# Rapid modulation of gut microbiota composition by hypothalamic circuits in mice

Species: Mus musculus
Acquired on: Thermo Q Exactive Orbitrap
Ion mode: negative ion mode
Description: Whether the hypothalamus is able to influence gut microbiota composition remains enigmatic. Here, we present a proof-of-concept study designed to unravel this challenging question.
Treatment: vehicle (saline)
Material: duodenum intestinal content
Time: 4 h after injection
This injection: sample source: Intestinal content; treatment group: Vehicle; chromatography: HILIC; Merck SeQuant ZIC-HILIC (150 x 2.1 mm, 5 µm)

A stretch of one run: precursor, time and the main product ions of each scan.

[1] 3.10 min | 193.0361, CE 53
159.8749 <100>
84.1183 <88>
123.0111 <86>
70.0220 <83>

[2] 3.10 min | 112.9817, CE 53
68.9958 <100>
81.9535 <22>
97.9491 <5>
112.9812 <3>

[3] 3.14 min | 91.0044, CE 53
70.4956 <100>
51.8835 <91>

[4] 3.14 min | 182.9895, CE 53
68.9959 <100>
112.9872 <23>

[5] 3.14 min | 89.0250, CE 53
89.0251 <100>
71.0140 <3>
87.0094 <2>

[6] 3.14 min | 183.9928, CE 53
68.9959 <100>
69.9992 <47>
113.9904 <15>
112.9874 <14>

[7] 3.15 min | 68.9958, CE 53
57.9587 <100>
56.4705 <91>
51.2017 <88>

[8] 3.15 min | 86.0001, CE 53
86.0001 <100>
53.9303 <9>
63.0277 <9>
64.9206 <8>

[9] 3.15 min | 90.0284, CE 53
90.0287 <100>
54.1147 <22>
71.1973 <17>
78.5770 <17>
84.9193 <16>
85.0673 <16>
59.4978 <16>
51.6400 <16>
51.1905 <14>

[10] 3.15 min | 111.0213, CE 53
79.9578 <100>
95.9533 <20>
80.9657 <6>

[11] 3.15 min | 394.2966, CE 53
91.9937 <100>
91.9880 <90>
284.7304 <44>
144.0457 <41>

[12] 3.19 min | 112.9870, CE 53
68.9959 <100>
81.9537 <27>
97.9492 <5>
81.9613 <4>

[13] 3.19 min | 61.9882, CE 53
61.9883 <100>

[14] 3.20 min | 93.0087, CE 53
65.0149 <100>
93.0106 <94>
65.9989 <48>
54.9615 <26>

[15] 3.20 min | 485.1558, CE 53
110.9771 <100>
79.9577 <94>
95.9532 <20>
91.9885 <15>
80.9656 <11>
91.9947 <9>
96.9611 <9>
261.7396 <5>
57.9103 <4>

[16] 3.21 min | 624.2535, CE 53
79.9577 <100>
512.2661 <85>
80.9657 <16>
83.1015 <11>
516.5736 <11>
338.2106 <10>
195.0838 <10>
58.0046 <9>

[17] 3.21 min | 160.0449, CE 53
91.9924 <100>
64.2083 <62>
124.7127 <60>
103.6302 <57>
72.2110 <48>

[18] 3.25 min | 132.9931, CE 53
68.9959 <100>
112.9873 <14>

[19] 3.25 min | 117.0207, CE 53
91.9888 <100>
75.0092 <87>
91.9938 <83>
85.9530 <59>
72.9935 <56>

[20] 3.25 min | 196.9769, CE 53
59.0139 <100>
98.9570 <61>
99.0093 <55>
91.9912 <53>
82.9609 <50>
81.9532 <39>
125.9676 <36>
70.9045 <33>
80.9660 <30>

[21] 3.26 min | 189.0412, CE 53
91.9904 <100>
129.0209 <67>
61.1170 <45>
70.1485 <41>
59.4412 <40>

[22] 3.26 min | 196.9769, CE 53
59.0139 <100>
179.9690 <74>
100.0130 <60>
79.9619 <57>
81.0330 <56>
159.8849 <54>

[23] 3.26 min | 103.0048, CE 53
59.0138 <100>
91.9902 <19>
57.1152 <13>
53.1047 <13>
61.0243 <13>

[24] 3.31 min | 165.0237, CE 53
80.9657 <100>
79.9578 <17>
91.9909 <12>

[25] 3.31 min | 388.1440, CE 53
79.9578 <100>
388.1434 <31>
124.0088 <20>
80.9658 <15>
106.9823 <9>
91.9937 <7>
91.9875 <4>
204.0350 <4>

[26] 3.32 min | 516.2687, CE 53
516.2733 <100>
81.9537 <68>
79.9578 <22>
81.9613 <10>
82.9616 <9>
83.9580 <7>
91.9924 <7>
83.9529 <5>
108.9782 <4>
96.9611 <4>
80.9657 <4>
126.0046 <3>
82.9697 <2>

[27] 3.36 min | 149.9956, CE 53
149.9960 <100>
106.0056 <57>
94.4800 <31>
71.4952 <30>
110.0499 <30>
62.2728 <26>
56.7010 <26>
50.5648 <22>

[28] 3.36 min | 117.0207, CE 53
73.0297 <100>
117.0208 <21>
91.9884 <9>
99.0098 <9>
91.9946 <7>
90.0102 <3>

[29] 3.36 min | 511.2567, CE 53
79.9578 <100>
511.2552 <65>
80.9657 <11>
106.9822 <9>
124.0083 <5>
91.9895 <3>

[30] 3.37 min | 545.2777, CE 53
96.9611 <100>
545.2787 <63>
79.9577 <51>
91.9919 <6>
80.9657 <6>
95.9532 <4>

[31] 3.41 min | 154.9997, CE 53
55.0188 <100>
154.9998 <37>
91.9907 <16>
83.0145 <13>

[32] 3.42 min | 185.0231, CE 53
91.9900 <100>
68.9957 <97>
139.4754 <62>
94.5255 <61>
163.7433 <60>
119.4432 <60>
66.8990 <55>
51.2935 <51>
57.5636 <47>

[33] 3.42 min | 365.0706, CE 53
241.1247 <100>
365.0720 <41>
121.0310 <40>
79.9579 <34>
267.1037 <24>
160.0544 <20>
106.0437 <18>
158.9754 <13>
257.9955 <12>
99.0014 <10>
73.8913 <9>

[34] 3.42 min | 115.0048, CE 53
87.6470 <100>
76.0287 <100>
71.6480 <97>
60.4192 <89>

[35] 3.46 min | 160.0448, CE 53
92.3300 <100>
95.5759 <88>
90.5387 <85>
80.1438 <84>
82.2812 <82>
69.6941 <82>
80.1382 <81>
91.0644 <81>
107.3343 <79>
64.2646 <77>
56.8938 <76>
93.5271 <76>
58.7916 <72>
53.2493 <70>
50.0230 <69>

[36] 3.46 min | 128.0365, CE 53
128.0369 <100>
106.3174 <8>
74.4120 <8>
63.2932 <7>
77.2237 <7>
57.2733 <7>
77.9496 <7>
69.8501 <7>
54.3403 <6>
57.0857 <6>

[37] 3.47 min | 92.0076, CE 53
63.0399 <100>
51.4057 <92>
59.8388 <91>
53.4025 <90>
53.3065 <84>

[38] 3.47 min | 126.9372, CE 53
82.9466 <100>
121.2932 <11>
91.9889 <10>
86.3979 <9>
76.3283 <9>
72.4363 <8>
50.2285 <7>

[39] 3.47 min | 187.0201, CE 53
91.9905 <100>
101.8183 <53>
85.5692 <52>
101.0072 <52>
70.8412 <49>
171.8472 <48>
88.6415 <42>
51.3541 <41>

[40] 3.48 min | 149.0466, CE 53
59.0138 <100>
71.0141 <84>
70.4326 <31>
50.8173 <29>
83.3954 <29>
59.0166 <27>

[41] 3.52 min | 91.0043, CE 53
70.9258 <100>
52.0756 <98>
79.0772 <92>
82.9960 <88>
73.0891 <87>
84.9059 <84>
80.9043 <84>
83.0007 <84>
66.8951 <83>
80.9121 <82>
79.1097 <81>
53.0364 <80>
56.8974 <80>
79.9424 <76>
58.0515 <75>

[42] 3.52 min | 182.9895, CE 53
68.9958 <100>
112.9871 <24>

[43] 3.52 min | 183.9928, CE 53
68.9959 <100>
69.9994 <44>
113.9906 <28>
91.9941 <21>
91.9878 <10>
112.9869 <8>
148.9943 <7>
102.1238 <6>
144.8948 <6>
84.0049 <5>

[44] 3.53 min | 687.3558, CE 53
79.9578 <100>
498.2900 <71>
80.9657 <15>
106.9822 <10>
124.0087 <4>

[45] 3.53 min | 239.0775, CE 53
89.0251 <100>
91.9900 <30>
81.2355 <28>
218.1847 <26>
224.5538 <24>
218.5089 <23>
180.4378 <21>
93.7918 <19>
53.1402 <19>
51.3683 <18>
57.2246 <16>

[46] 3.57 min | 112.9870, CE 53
68.9958 <100>
112.9872 <3>

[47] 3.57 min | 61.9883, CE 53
61.9883 <100>

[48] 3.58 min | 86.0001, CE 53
86.0002 <100>
50.5340 <6>

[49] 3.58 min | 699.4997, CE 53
78.9594 <100>
699.4971 <12>
283.2646 <8>
152.9973 <4>

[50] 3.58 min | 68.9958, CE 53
56.7234 <100>

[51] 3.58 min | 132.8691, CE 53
132.8692 <100>
68.9958 <88>
112.9871 <12>
71.0142 <7>
